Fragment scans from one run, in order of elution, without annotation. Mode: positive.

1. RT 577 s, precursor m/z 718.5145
BEGIN PEAKS
117.0928 [374]
175.1360 [303]
186.1254 [310]
226.9557 [338]
313.2027 [334]
351.2298 [330]
380.2520 [660]
389.2563 [412]
409.2726 [913]
438.2933 [927]
438.7947 [527]
447.2991 [653]
467.3153 [1000]
467.8161 [421]
496.3360 [712]
496.8403 [492]
505.3395 [381]
525.3585 [606]
525.8594 [330]
554.3819 [370]
563.3802 [306]
679.4645 [295]
END PEAKS

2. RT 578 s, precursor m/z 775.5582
BEGIN PEAKS
115.0764 [158]
117.0923 [424]
157.1236 [246]
175.1362 [230]
226.9534 [483]
331.2119 [172]
389.2531 [328]
447.2993 [447]
505.3430 [282]
563.3844 [245]
621.4251 [196]
679.4747 [307]
725.5067 [283]
725.8428 [202]
726.1749 [211]
726.5039 [244]
737.5143 [199]
771.5272 [172]
772.0300 [1000]
772.5290 [617]
773.0304 [489]
773.5718 [156]
END PEAKS

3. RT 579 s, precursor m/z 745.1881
BEGIN PEAKS
158.9654 [26]
200.9548 [23]
216.9248 [25]
226.9553 [58]
265.9671 [29]
467.3132 [26]
496.3412 [22]
621.4306 [26]
725.5082 [885]
725.5871 [24]
725.7501 [41]
725.8436 [1000]
726.1777 [649]
726.4119 [23]
726.5110 [295]
726.8425 [96]
727.1782 [38]
741.5925 [66]
742.5887 [35]
743.5060 [52]
743.5795 [37]
745.1900 [743]
END PEAKS

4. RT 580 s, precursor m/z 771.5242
BEGIN PEAKS
117.0911 [58]
158.9665 [117]
226.9540 [478]
265.9644 [41]
294.9437 [48]
362.9315 [110]
389.2548 [49]
430.9217 [67]
679.4734 [47]
725.5033 [244]
725.8395 [446]
726.1757 [144]
726.5139 [124]
745.1906 [187]
745.5256 [130]
745.8603 [67]
746.1917 [60]
768.8601 [160]
769.1951 [182]
769.5333 [140]
769.8682 [76]
771.5269 [1000]
END PEAKS

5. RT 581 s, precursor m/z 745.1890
BEGIN PEAKS
117.0929 [25]
129.9885 [27]
200.9545 [30]
226.9540 [79]
265.9632 [32]
409.2736 [26]
438.7954 [23]
496.3352 [22]
563.3857 [24]
725.5097 [906]
725.8422 [968]
726.1771 [560]
726.5125 [301]
726.8456 [92]
727.1859 [23]
741.5887 [60]
742.6044 [44]
743.5281 [28]
745.1903 [1000]
END PEAKS

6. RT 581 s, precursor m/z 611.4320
BEGIN PEAKS
90.9781 [58]
158.9641 [32]
200.9552 [155]
226.9543 [84]
252.8776 [26]
282.2866 [46]
299.3111 [41]
310.3147 [77]
327.3427 [35]
423.3691 [37]
565.5726 [44]
607.9168 [66]
608.1760 [64]
608.4257 [106]
608.6752 [65]
608.7625 [35]
608.9230 [31]
609.0857 [31]
609.4330 [93]
611.4327 [1000]
END PEAKS

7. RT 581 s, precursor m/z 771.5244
BEGIN PEAKS
158.9661 [71]
226.9545 [431]
265.9661 [39]
362.9290 [60]
430.9163 [46]
679.4617 [26]
725.5076 [223]
725.8397 [315]
726.1783 [173]
726.5191 [37]
726.8383 [32]
745.1904 [139]
745.5260 [197]
745.8575 [91]
746.1923 [36]
748.5353 [36]
768.8586 [106]
769.1922 [147]
769.4350 [28]
769.5279 [186]
769.8627 [47]
771.5263 [1000]
END PEAKS

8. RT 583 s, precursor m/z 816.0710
BEGIN PEAKS
99.0809 [8]
117.0925 [12]
158.9650 [16]
216.9254 [12]
226.9526 [22]
389.2543 [10]
447.2942 [20]
505.3457 [10]
563.3843 [8]
621.4315 [10]
679.4707 [9]
726.1697 [7]
737.5089 [9]
786.5523 [13]
787.0439 [8]
812.5648 [8]
813.5650 [15]
816.0732 [1000]
END PEAKS

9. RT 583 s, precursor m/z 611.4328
BEGIN PEAKS
158.9699 [42]
184.8959 [45]
200.9548 [132]
226.9541 [60]
252.8803 [44]
282.2823 [51]
309.3301 [30]
310.3199 [48]
311.3184 [41]
327.3350 [45]
346.8090 [30]
565.5820 [30]
607.9185 [63]
608.1723 [126]
608.4258 [93]
608.6857 [43]
608.7606 [50]
609.0893 [39]
609.4216 [71]
611.4314 [1000]
END PEAKS

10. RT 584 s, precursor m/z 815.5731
BEGIN PEAKS
117.0923 [12]
158.9670 [8]
175.1357 [10]
184.0727 [5]
226.9557 [15]
233.1774 [8]
389.2540 [7]
447.3007 [13]
448.3033 [5]
505.3404 [10]
563.3827 [14]
621.4227 [13]
679.4673 [10]
737.5139 [5]
813.5833 [7]
815.5724 [1000]
END PEAKS

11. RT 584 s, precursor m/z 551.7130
BEGIN PEAKS
158.9653 [37]
184.8893 [51]
242.8520 [32]
265.9659 [29]
282.8253 [31]
549.4110 [34]
549.8804 [51]
550.1325 [76]
551.7116 [1000]
END PEAKS

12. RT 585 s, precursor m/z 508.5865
BEGIN PEAKS
90.9789 [29]
107.9676 [36]
129.9893 [32]
184.8907 [32]
505.3952 [175]
506.3971 [88]
506.5800 [31]
508.5894 [1000]
END PEAKS

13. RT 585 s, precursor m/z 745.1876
BEGIN PEAKS
129.9896 [17]
200.9571 [18]
226.9556 [42]
265.9677 [17]
380.2506 [17]
409.2698 [17]
438.2933 [32]
438.8017 [28]
447.3024 [17]
467.3188 [20]
496.8369 [16]
505.3416 [17]
525.3621 [16]
725.5102 [343]
725.8428 [370]
726.1738 [234]
726.5096 [88]
726.8424 [37]
727.1843 [19]
741.5967 [43]
742.5929 [29]
745.1910 [1000]
END PEAKS

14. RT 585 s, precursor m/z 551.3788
BEGIN PEAKS
90.9783 [19]
158.9665 [25]
184.8916 [23]
519.8499 [17]
549.4185 [21]
551.3786 [1000]
END PEAKS

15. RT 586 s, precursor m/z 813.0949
BEGIN PEAKS
117.0914 [520]
157.1071 [335]
157.1242 [319]
175.1353 [675]
186.1276 [419]
226.9544 [737]
265.9639 [324]
331.2152 [285]
371.2428 [266]
389.2566 [702]
447.3003 [937]
505.3437 [1000]
506.3438 [256]
563.3842 [724]
621.4236 [944]
679.4705 [891]
680.4732 [340]
737.5051 [541]
738.5067 [378]
795.5471 [337]
796.5526 [309]
811.5508 [276]
END PEAKS

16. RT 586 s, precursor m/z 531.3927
BEGIN PEAKS
90.9768 [83]
158.9657 [189]
184.8905 [33]
226.9538 [87]
529.3729 [48]
531.3931 [1000]
END PEAKS

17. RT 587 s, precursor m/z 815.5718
BEGIN PEAKS
117.0921 [7]
157.1068 [6]
175.1339 [6]
186.1276 [7]
389.2561 [10]
447.3015 [9]
505.3384 [11]
563.3864 [7]
621.4261 [7]
679.4718 [8]
737.5096 [8]
795.5545 [6]
815.5724 [1000]
END PEAKS

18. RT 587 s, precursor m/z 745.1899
BEGIN PEAKS
200.9557 [16]
226.9547 [14]
265.9659 [24]
389.2590 [15]
409.2715 [17]
438.2946 [25]
447.2957 [14]
467.3135 [17]
496.3346 [14]
496.8341 [15]
505.3426 [15]
525.3619 [16]
725.5098 [237]
725.8412 [229]
726.1760 [158]
726.5094 [60]
726.8412 [25]
737.5118 [23]
741.5928 [23]
742.5115 [15]
742.6029 [16]
745.1890 [1000]
END PEAKS

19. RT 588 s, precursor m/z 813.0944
BEGIN PEAKS
117.0923 [588]
157.1070 [641]
175.1345 [456]
186.1277 [645]
208.0000 [316]
215.1472 [426]
226.9558 [462]
233.1775 [495]
265.9628 [281]
313.2063 [302]
389.2588 [946]
447.2986 [934]
505.3409 [1000]
506.3468 [359]
563.3843 [941]
564.3888 [486]
621.4240 [820]
679.4691 [901]
680.4726 [271]
737.5049 [540]
795.5522 [461]
796.5567 [288]
END PEAKS

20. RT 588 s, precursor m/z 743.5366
BEGIN PEAKS
158.9657 [124]
175.1357 [75]
186.1276 [91]
226.9545 [269]
265.9680 [167]
371.2455 [71]
409.2695 [104]
438.2971 [152]
467.3145 [139]
467.8077 [75]
496.3384 [119]
525.3600 [132]
563.3887 [84]
621.4183 [82]
679.4736 [85]
725.5051 [985]
725.8398 [1000]
726.1793 [424]
726.5131 [188]
737.5117 [122]
740.5737 [71]
741.5919 [331]
END PEAKS

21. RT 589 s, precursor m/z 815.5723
BEGIN PEAKS
117.0918 [7]
175.1357 [6]
186.1285 [5]
389.2557 [7]
447.2986 [13]
505.3404 [10]
563.3824 [10]
621.4261 [8]
679.4685 [8]
737.5141 [8]
815.5719 [1000]
END PEAKS

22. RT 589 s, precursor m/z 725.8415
BEGIN PEAKS
117.0920 [7]
175.1347 [9]
186.1272 [7]
226.9550 [15]
351.2313 [7]
380.2538 [10]
389.2532 [8]
409.2733 [18]
409.7778 [9]
438.2934 [20]
438.7953 [9]
447.2993 [18]
467.3148 [16]
467.8147 [7]
496.3329 [9]
505.3416 [11]
525.3553 [7]
554.3812 [10]
563.3793 [10]
621.4232 [10]
679.4673 [13]
725.8415 [1000]
END PEAKS

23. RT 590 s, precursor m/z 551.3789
BEGIN PEAKS
129.9884 [17]
158.9674 [21]
265.1482 [10]
409.2716 [11]
438.2861 [9]
549.8781 [21]
551.3781 [1000]
END PEAKS

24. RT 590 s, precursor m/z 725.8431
BEGIN PEAKS
226.9538 [15]
273.1905 [7]
313.2051 [7]
320.8657 [8]
371.2459 [8]
380.2521 [12]
389.2549 [13]
409.2741 [15]
409.7742 [7]
438.2917 [13]
447.2988 [13]
467.3202 [10]
467.8137 [8]
496.3382 [12]
505.3441 [8]
525.3593 [12]
525.8667 [6]
554.3782 [7]
583.3969 [8]
621.4265 [8]
679.4703 [12]
725.8426 [1000]
END PEAKS

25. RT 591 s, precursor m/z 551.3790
BEGIN PEAKS
129.9900 [13]
158.9663 [19]
216.9262 [11]
351.7362 [11]
519.3474 [16]
519.8322 [11]
549.3723 [14]
551.3798 [1000]
END PEAKS

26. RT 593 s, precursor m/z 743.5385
BEGIN PEAKS
226.9543 [397]
265.9644 [244]
380.2482 [199]
409.2719 [303]
409.7745 [183]
438.2917 [494]
438.7921 [215]
447.2964 [278]
467.3171 [544]
496.3392 [370]
505.3394 [215]
525.3585 [234]
554.3759 [272]
563.3837 [200]
621.4211 [187]
679.4592 [322]
725.5082 [994]
725.8399 [1000]
726.1795 [496]
726.5062 [193]
737.5146 [200]
741.5954 [548]
END PEAKS

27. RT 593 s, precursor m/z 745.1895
BEGIN PEAKS
226.9550 [11]
380.2523 [12]
380.7516 [12]
409.2737 [18]
409.7732 [12]
438.2972 [17]
467.3139 [25]
467.8156 [11]
496.3385 [22]
525.3607 [15]
554.3793 [14]
583.4019 [11]
621.4331 [11]
679.4643 [11]
725.5109 [65]
725.8389 [69]
726.1744 [30]
726.5066 [16]
737.5095 [14]
741.5983 [11]
742.5931 [11]
745.1904 [1000]
END PEAKS

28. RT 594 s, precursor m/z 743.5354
BEGIN PEAKS
226.9539 [430]
265.9630 [344]
380.2489 [366]
389.2594 [266]
409.2735 [439]
409.7757 [223]
438.2969 [432]
447.3002 [309]
467.3155 [477]
467.8170 [271]
496.3372 [544]
496.8422 [201]
525.8574 [201]
583.4005 [204]
583.9019 [201]
621.4286 [242]
679.4717 [344]
725.5121 [1000]
725.8424 [920]
726.1740 [463]
737.5067 [352]
741.5977 [473]
END PEAKS

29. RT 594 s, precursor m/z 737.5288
BEGIN PEAKS
117.0920 [274]
158.9658 [411]
226.9550 [1000]
351.2299 [182]
380.2548 [316]
389.2575 [233]
409.2750 [438]
409.7731 [219]
438.2928 [375]
447.2956 [193]
467.3128 [264]
467.8162 [227]
496.3359 [422]
505.3446 [179]
525.3551 [201]
554.3770 [210]
554.8818 [171]
583.3939 [176]
734.8398 [524]
735.1779 [417]
735.5150 [381]
735.8445 [210]
END PEAKS

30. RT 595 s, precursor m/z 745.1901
BEGIN PEAKS
226.9534 [10]
313.2036 [10]
380.2512 [17]
389.2575 [13]
409.2735 [23]
438.2944 [15]
438.7968 [11]
447.3015 [11]
467.3161 [28]
496.3398 [18]
496.8384 [12]
505.3396 [12]
525.3578 [18]
554.3865 [12]
621.4239 [10]
679.4751 [11]
725.5075 [43]
725.8421 [51]
726.1756 [27]
726.5106 [14]
737.5131 [16]
745.1896 [1000]
END PEAKS

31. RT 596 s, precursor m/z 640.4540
BEGIN PEAKS
90.9780 [47]
129.9888 [78]
158.9670 [66]
161.0204 [28]
200.9536 [38]
216.9271 [51]
226.9552 [105]
265.9640 [57]
284.8155 [28]
637.1848 [33]
637.4526 [125]
637.5110 [43]
638.4128 [36]
638.9432 [38]
640.4537 [1000]
END PEAKS

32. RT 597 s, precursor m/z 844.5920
BEGIN PEAKS
157.1066 [7]
157.1223 [9]
158.9654 [6]
186.1246 [5]
226.9539 [20]
265.9672 [11]
389.2555 [7]
447.2958 [11]
505.3429 [11]
563.3811 [15]
621.4283 [7]
622.4244 [5]
679.4688 [8]
737.5159 [7]
795.5478 [7]
803.2410 [6]
841.5907 [9]
841.9260 [9]
842.2701 [5]
842.6119 [7]
844.5936 [1000]
END PEAKS

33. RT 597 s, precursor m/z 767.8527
BEGIN PEAKS
158.9666 [61]
226.9539 [275]
362.9278 [58]
430.9180 [30]
725.5089 [55]
725.8431 [33]
726.1810 [26]
744.1802 [23]
744.8544 [845]
745.0751 [27]
745.1896 [1000]
745.2854 [24]
745.5248 [635]
745.8578 [267]
746.1913 [133]
746.5210 [38]
764.5383 [101]
765.0419 [53]
765.5331 [43]
765.5724 [46]
END PEAKS

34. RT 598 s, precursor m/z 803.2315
BEGIN PEAKS
158.9675 [56]
216.9229 [21]
226.9540 [243]
265.9634 [20]
362.9339 [45]
389.2571 [22]
409.2674 [24]
430.9246 [26]
467.3118 [22]
496.3354 [21]
525.3608 [22]
583.4058 [19]
744.7963 [19]
744.8579 [144]
745.1871 [209]
745.5242 [131]
745.8597 [60]
746.1979 [32]
800.5473 [106]
801.0488 [58]
801.5557 [52]
803.2343 [1000]
END PEAKS

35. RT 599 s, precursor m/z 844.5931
BEGIN PEAKS
117.0926 [10]
157.1052 [6]
157.1229 [5]
175.1343 [6]
186.1270 [6]
226.9548 [9]
233.1795 [5]
389.2574 [10]
447.3011 [12]
505.3416 [11]
563.3851 [12]
621.4266 [8]
679.4700 [9]
737.5092 [10]
795.5510 [7]
841.5985 [5]
844.5933 [1000]
END PEAKS

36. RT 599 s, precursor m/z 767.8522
BEGIN PEAKS
90.9784 [20]
158.9681 [36]
226.9550 [299]
294.9404 [26]
362.9312 [53]
430.9189 [24]
725.5079 [26]
725.8476 [27]
726.1771 [28]
744.8551 [911]
745.1901 [1000]
745.5239 [681]
745.8583 [323]
746.1935 [146]
746.5296 [42]
764.5602 [64]
765.0490 [42]
765.5480 [47]
END PEAKS

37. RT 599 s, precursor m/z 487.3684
BEGIN PEAKS
80.9497 [30]
90.9780 [47]
129.9890 [34]
158.9669 [144]
216.9262 [52]
226.9559 [42]
485.3435 [44]
487.3665 [1000]
END PEAKS

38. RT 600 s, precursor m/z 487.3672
BEGIN PEAKS
80.9498 [37]
90.9796 [38]
158.9651 [74]
184.8931 [36]
216.9252 [103]
226.9543 [44]
485.3659 [23]
487.3676 [1000]
END PEAKS

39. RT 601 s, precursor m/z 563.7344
BEGIN PEAKS
90.9770 [204]
117.0919 [52]
158.9665 [454]
184.8921 [50]
226.9547 [1000]
227.9582 [40]
282.2814 [66]
313.2026 [48]
362.9295 [48]
371.2470 [50]
380.2507 [90]
389.2568 [110]
409.2716 [71]
409.7759 [41]
438.2897 [60]
438.8076 [45]
447.3033 [106]
467.8129 [53]
496.3365 [72]
505.3439 [49]
525.8663 [46]
561.3990 [100]
END PEAKS

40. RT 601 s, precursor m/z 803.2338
BEGIN PEAKS
90.9786 [21]
158.9646 [31]
226.9532 [222]
265.9646 [40]
362.9301 [44]
380.2516 [19]
389.2501 [16]
409.7848 [17]
430.9207 [31]
438.3006 [26]
467.3137 [26]
467.8123 [22]
583.4016 [24]
744.8543 [283]
745.1912 [338]
745.5251 [247]
745.8553 [123]
746.1937 [50]
800.5528 [26]
801.5028 [17]
801.5502 [23]
803.2332 [1000]
END PEAKS

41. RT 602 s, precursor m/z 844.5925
BEGIN PEAKS
117.0918 [8]
175.1361 [7]
186.1277 [6]
226.9559 [5]
389.2569 [7]
447.2990 [9]
505.3417 [9]
563.3820 [8]
621.4249 [9]
679.4691 [10]
737.5129 [9]
795.5534 [7]
844.5930 [1000]
END PEAKS

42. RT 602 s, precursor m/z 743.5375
BEGIN PEAKS
226.9558 [595]
265.9653 [474]
380.2524 [994]
389.2533 [438]
409.2718 [1000]
438.2960 [891]
438.7979 [676]
447.3003 [734]
467.3153 [932]
467.8167 [525]
496.3369 [987]
496.8404 [480]
505.3424 [528]
525.3605 [820]
525.8582 [546]
554.3831 [670]
563.3843 [521]
621.4290 [491]
679.4714 [605]
725.5068 [469]
725.8373 [501]
737.5115 [698]
END PEAKS

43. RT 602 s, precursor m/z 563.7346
BEGIN PEAKS
81.0333 [59]
90.9778 [227]
158.9662 [762]
184.8894 [52]
226.9548 [1000]
291.8886 [51]
313.2009 [58]
322.2081 [58]
331.2149 [61]
351.2262 [47]
362.9329 [47]
380.2487 [48]
389.2561 [132]
409.2744 [56]
409.7773 [107]
429.2905 [50]
438.2906 [170]
447.2959 [155]
505.3393 [113]
554.3790 [59]
561.4028 [211]
561.5322 [52]
END PEAKS

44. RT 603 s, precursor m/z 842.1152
BEGIN PEAKS
115.0780 [130]
117.0929 [216]
157.1045 [131]
158.9654 [181]
175.1356 [231]
186.1263 [192]
226.9540 [1000]
233.1782 [124]
362.9312 [392]
389.2550 [195]
430.9203 [296]
447.2950 [350]
505.3426 [213]
563.3829 [331]
564.3812 [132]
621.4244 [319]
622.4297 [121]
679.4633 [227]
737.5109 [197]
738.5137 [125]
795.5574 [188]
839.5712 [150]
END PEAKS

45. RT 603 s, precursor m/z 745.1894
BEGIN PEAKS
380.2527 [10]
389.2549 [10]
409.2723 [16]
409.7740 [7]
438.2937 [14]
438.7954 [10]
447.2979 [12]
467.3142 [17]
467.8188 [10]
496.3363 [14]
496.8441 [9]
505.3410 [10]
525.3580 [12]
525.8608 [8]
554.3766 [9]
554.8799 [9]
563.3826 [9]
621.4271 [8]
679.4699 [10]
725.5057 [8]
737.5118 [14]
745.1893 [1000]
END PEAKS

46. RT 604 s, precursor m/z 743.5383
BEGIN PEAKS
226.9526 [452]
380.2491 [413]
389.2567 [532]
409.2732 [578]
409.7741 [342]
438.2939 [867]
438.7940 [601]
447.2983 [542]
467.3148 [1000]
467.8203 [428]
496.3362 [705]
496.8368 [437]
505.3387 [495]
525.3572 [628]
525.8588 [332]
554.3776 [438]
554.8824 [352]
563.3846 [373]
583.3994 [379]
621.4254 [436]
679.4665 [523]
737.5126 [791]
END PEAKS

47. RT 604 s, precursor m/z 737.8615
BEGIN PEAKS
117.0933 [423]
186.1253 [335]
226.9535 [700]
313.2026 [291]
351.2295 [314]
380.2515 [647]
389.2565 [479]
409.2740 [825]
438.2938 [1000]
438.7973 [562]
447.2993 [535]
467.3163 [878]
467.8186 [355]
496.3369 [747]
496.8384 [426]
505.3384 [342]
525.3577 [608]
525.8625 [360]
554.3792 [417]
554.8835 [334]
583.3958 [353]
735.1779 [318]
END PEAKS

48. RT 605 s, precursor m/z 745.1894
BEGIN PEAKS
117.0923 [7]
351.2300 [8]
380.2516 [13]
389.2555 [9]
409.2729 [14]
438.2943 [20]
438.7948 [7]
447.2967 [12]
467.3145 [18]
467.8171 [11]
496.3376 [17]
496.8414 [8]
505.3428 [9]
525.3585 [14]
525.8596 [9]
554.3795 [10]
554.8796 [7]
563.3821 [8]
621.4294 [8]
679.4687 [10]
737.5110 [11]
745.1902 [1000]
END PEAKS

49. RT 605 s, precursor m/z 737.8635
BEGIN PEAKS
117.0923 [311]
175.1340 [325]
226.9547 [848]
313.2057 [260]
371.2472 [343]
380.2513 [676]
389.2563 [467]
409.2730 [654]
409.7773 [294]
438.2933 [1000]
438.7949 [451]
447.2977 [557]
467.3152 [743]
467.8168 [419]
496.3372 [695]
496.8394 [473]
505.3433 [339]
525.3572 [764]
525.8631 [403]
554.3806 [433]
583.4014 [311]
679.4678 [303]
END PEAKS

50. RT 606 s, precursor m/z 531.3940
BEGIN PEAKS
90.9789 [139]
129.9902 [52]
158.9667 [262]
226.9552 [133]
529.3218 [24]
529.3839 [31]
531.3936 [1000]
END PEAKS

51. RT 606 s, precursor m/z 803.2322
BEGIN PEAKS
90.9784 [20]
158.9650 [60]
226.9548 [281]
265.9687 [26]
362.9319 [46]
409.2721 [18]
430.9168 [21]
447.3006 [18]
467.3271 [25]
496.3435 [21]
525.3682 [27]
744.8543 [433]
745.1888 [481]
745.5248 [468]
745.6243 [18]
745.7791 [27]
745.8593 [171]
746.1945 [105]
746.5275 [26]
800.5488 [25]
801.5616 [31]
803.2319 [1000]
END PEAKS

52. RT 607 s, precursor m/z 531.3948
BEGIN PEAKS
90.9777 [126]
129.9905 [30]
158.9660 [283]
226.9546 [171]
529.3918 [24]
531.3950 [1000]
END PEAKS

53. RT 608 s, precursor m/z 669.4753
BEGIN PEAKS
90.9770 [70]
129.9874 [42]
158.9663 [232]
159.9682 [34]
226.9542 [420]
227.9588 [26]
265.9638 [57]
362.9348 [36]
622.0417 [28]
665.9564 [96]
666.2207 [114]
666.4639 [154]
666.7160 [95]
666.9089 [23]
666.9647 [61]
667.4594 [70]
667.7944 [52]
669.4740 [1000]
END PEAKS

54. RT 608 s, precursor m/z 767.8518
BEGIN PEAKS
158.9675 [23]
226.9557 [127]
362.9296 [30]
744.8552 [921]
745.1896 [1000]
745.5244 [667]
745.8591 [366]
746.1930 [150]
746.5308 [50]
764.5452 [23]
END PEAKS

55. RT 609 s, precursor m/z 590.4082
BEGIN PEAKS
90.9766 [22]
158.9685 [13]
184.8911 [53]
216.9242 [25]
218.9208 [13]
226.9530 [39]
252.8804 [32]
320.8700 [28]
379.2430 [11]
447.3005 [12]
587.4065 [20]
587.5546 [47]
588.4120 [48]
588.5616 [25]
590.4072 [1000]
END PEAKS

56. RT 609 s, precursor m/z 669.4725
BEGIN PEAKS
90.9763 [72]
129.9890 [108]
158.9666 [236]
173.1559 [38]
200.9549 [46]
226.9533 [646]
227.9580 [46]
265.9658 [100]
311.2947 [40]
438.2969 [36]
622.0390 [56]
665.9612 [140]
666.2165 [263]
666.4680 [308]
666.7124 [160]
666.9749 [97]
667.4623 [146]
667.5551 [42]
667.7973 [129]
669.4756 [1000]
END PEAKS

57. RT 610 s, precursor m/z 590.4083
BEGIN PEAKS
90.9779 [9]
158.9673 [12]
184.8914 [17]
216.9278 [18]
226.9547 [23]
252.8777 [17]
312.3312 [7]
320.8677 [14]
389.2585 [10]
447.3018 [10]
496.3361 [6]
505.3433 [6]
545.3875 [7]
563.3813 [12]
583.4036 [5]
587.4147 [7]
587.5054 [6]
587.5542 [27]
588.4106 [15]
588.5616 [15]
590.4089 [1000]
END PEAKS

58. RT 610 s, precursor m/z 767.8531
BEGIN PEAKS
158.9673 [20]
226.9547 [114]
362.9313 [33]
744.8542 [826]
745.1895 [1000]
745.5229 [579]
745.8585 [341]
746.1909 [140]
746.5283 [54]
764.1991 [21]
764.5370 [25]
END PEAKS

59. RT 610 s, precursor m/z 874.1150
BEGIN PEAKS
90.9779 [11]
158.9647 [14]
175.1348 [13]
186.1246 [13]
216.9263 [7]
226.9536 [74]
265.9634 [12]
294.9432 [8]
362.9349 [16]
430.9215 [20]
447.2992 [9]
505.3429 [11]
563.3765 [13]
621.4241 [22]
737.5157 [9]
745.8630 [8]
844.5936 [8]
845.0845 [9]
871.5961 [8]
872.4754 [7]
872.6084 [99]
874.1155 [1000]
END PEAKS

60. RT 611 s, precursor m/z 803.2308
BEGIN PEAKS
90.9786 [25]
117.0955 [28]
158.9655 [114]
216.9251 [51]
226.9542 [402]
265.9658 [52]
294.9416 [36]
362.9269 [76]
409.2730 [23]
430.9149 [36]
438.2976 [36]
496.3387 [21]
744.8569 [822]
745.1881 [1000]
745.5226 [616]
745.6625 [32]
745.7875 [26]
745.8572 [329]
746.1879 [99]
746.5267 [50]
801.5564 [52]
803.2342 [996]
END PEAKS

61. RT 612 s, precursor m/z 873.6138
BEGIN PEAKS
158.9659 [8]
186.1262 [10]
215.1465 [7]
226.9534 [37]
265.9672 [9]
362.9316 [10]
389.2584 [8]
430.9199 [8]
447.2931 [10]
505.3413 [10]
506.3428 [5]
563.3820 [9]
621.4265 [10]
679.4675 [12]
737.5187 [6]
795.5500 [10]
873.6138 [1000]
END PEAKS

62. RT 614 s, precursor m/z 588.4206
BEGIN PEAKS
90.9769 [590]
117.0933 [446]
157.1050 [419]
158.9677 [413]
216.9258 [832]
226.9538 [503]
252.8787 [424]
331.2109 [367]
351.2256 [378]
371.2423 [448]
389.2548 [1000]
409.2750 [500]
438.2932 [807]
438.7977 [457]
447.2965 [772]
505.3413 [614]
563.3881 [929]
585.8900 [421]
588.4203 [413]
END PEAKS

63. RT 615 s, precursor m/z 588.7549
BEGIN PEAKS
184.8931 [361]
216.9256 [287]
226.9532 [274]
273.1747 [271]
313.1976 [250]
371.2422 [344]
380.2495 [382]
389.2564 [722]
409.2735 [241]
409.7729 [257]
438.2939 [313]
447.2983 [1000]
467.3154 [396]
496.3421 [285]
505.3363 [781]
563.3868 [391]
END PEAKS

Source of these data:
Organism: Homo sapiens
Instrument: impact
Method: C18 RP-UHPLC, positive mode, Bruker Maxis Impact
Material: Urine
Data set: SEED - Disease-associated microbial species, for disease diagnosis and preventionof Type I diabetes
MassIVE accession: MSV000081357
